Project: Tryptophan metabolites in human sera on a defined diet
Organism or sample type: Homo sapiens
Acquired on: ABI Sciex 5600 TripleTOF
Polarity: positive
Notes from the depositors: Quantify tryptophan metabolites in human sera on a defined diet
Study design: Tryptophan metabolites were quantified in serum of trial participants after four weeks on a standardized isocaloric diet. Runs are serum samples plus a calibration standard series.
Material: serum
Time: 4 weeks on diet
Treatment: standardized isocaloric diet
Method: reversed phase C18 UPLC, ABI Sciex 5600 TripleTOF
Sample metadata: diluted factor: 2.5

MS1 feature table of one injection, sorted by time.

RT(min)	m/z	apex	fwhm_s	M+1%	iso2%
5.91	261.159	1.5e2	21	-	-
5.91	355.109	1.2e2	18	-	-
5.91	211.126	1.0e2	18	-	-
5.91	271.294	1.0e2	76	-	-
5.91	191.126	9.7e1	9	-	-
5.91	97.962	9.4e1	25	-	-
5.91	177.108	7.5e1	14	-	-
5.91	465.502	7.2e1	18	-	-
5.91	133.077	6.8e1	23	-	-
5.91	168.121	6.0e1	23	-	-
5.91	116.982	5.8e1	18	-	-
5.91	100.120	5.6e1	18	-	-
5.91	278.253	4.2e1	16	-	-
5.94	199.118	1.1e2	25	-	-
5.94	96.053	6.3e1	46	-	-
5.94	257.168	5.8e1	25	-	-
5.94	152.087	5.1e1	23	-	-
5.94	113.070	4.9e1	32	-	-
5.98	197.100	3.2e2	11	-	-
5.98	236.965	3.1e2	97	-	-
5.98	371.142	2.7e2	28	-	-
5.98	120.092	1.9e2	18	-	-
5.98	225.137	1.8e2	21	-	-
5.98	145.063	1.8e2	18	-	-
5.98	251.155	1.7e2	14	-	-
5.98	155.018	1.6e2	9	-	-
5.98	372.144	1.5e2	25	-	-
5.98	185.135	1.5e2	14	-	-
5.98	273.161	1.5e2	14	-	-
5.98	172.994	1.5e2	25	-	-
5.98	253.135	1.4e2	14	-	-
5.98	137.074	1.3e2	41	-	-
5.98	279.191	1.3e2	25	-	-
5.98	229.168	1.1e2	41	-	-
5.98	139.051	1.0e2	21	-	-
5.98	166.101	8.5e1	18	-	-
5.98	171.164	7.9e1	16	-	-
5.98	131.131	6.9e1	32	-	-
5.98	218.127	5.9e1	11	-	-
5.98	81.944	4.5e1	21	-	-
6.02	157.100	2.3e2	16	-	-
6.02	137.108	1.5e2	16	-	-
6.02	111.090	1.4e2	23	-	-
6.02	83.092	9.3e1	14	-	-
6.02	172.010	6.1e1	37	-	-
6.02	79.005	4.1e1	18	-	-
6.10	179.124	2.9e2	11	-	-
6.10	151.126	2.2e2	14	-	-
6.14	117.970	2.6e2	9	-	-
6.14	126.064	2.3e2	11	-	-
6.14	161.027	1.9e2	39	-	-
6.14	100.940	1.8e2	7	-	-
6.14	185.114	1.7e2	14	-	-
6.14	113.115	1.6e2	9	-	-
6.14	127.087	1.1e2	32	-	-
6.17	97.073	8.4e1	18	-	-
6.17	134.083	4.2e1	23	-	-
6.17	154.981	4.1e1	46	-	-
6.29	139.088	2.3e2	14	-	-
6.29	218.046	2.3e2	32	-	-
6.29	353.357	2.1e2	21	-	-
6.29	175.134	1.5e2	21	-	-
6.29	371.357	1.0e2	90	-	-
6.29	358.243	9.2e1	34	-	-
6.29	171.098	9.1e1	23	-	-
6.29	112.085	8.5e1	74	-	-
6.29	101.948	6.9e1	106	-	-
6.29	111.973	6.8e1	53	-	-
6.29	249.136	6.1e1	14	-	-
6.29	160.112	5.6e1	18	-	-
6.29	217.881	4.5e1	21	-	-
6.33	303.212	4.1e2	18	-	-
6.33	126.972	2.5e2	46	-	-
6.33	355.272	2.1e2	9	-	-
6.33	213.132	1.4e2	11	-	-
6.33	207.122	1.4e2	18	-	-
6.33	237.196	1.1e2	28	-	-
6.33	221.176	8.7e1	53	-	-
6.33	258.916	7.5e1	30	-	-
6.33	116.985	7.5e1	46	-	-
6.33	152.085	7.0e1	14	-	-
6.37	226.041	2.7e2	9	-	-
6.37	188.072	1.8e2	18	-	-
6.37	210.064	1.3e2	9	-	-
6.37	225.134	1.2e2	12	-	-
6.37	182.981	1.1e2	25	-	-
6.37	163.128	7.1e1	32	-	-
6.37	295.146	6.8e1	18	-	-
6.37	224.095	5.8e1	14	-	-
6.37	215.995	4.1e1	18	-	-
6.40	188.090	3.1e2	9	-	-
6.40	300.178	2.9e2	12	-	-
6.40	152.030	1.3e2	9	-	-
6.40	165.106	1.3e2	67	-	-
6.40	327.116	1.3e2	44	-	-
6.40	336.168	1.3e2	25	-	-
6.40	154.104	1.1e2	51	-	-
6.40	239.263	8.0e1	23	-	-
6.40	170.098	7.1e1	16	-	-
6.40	143.094	5.9e1	30	-	-
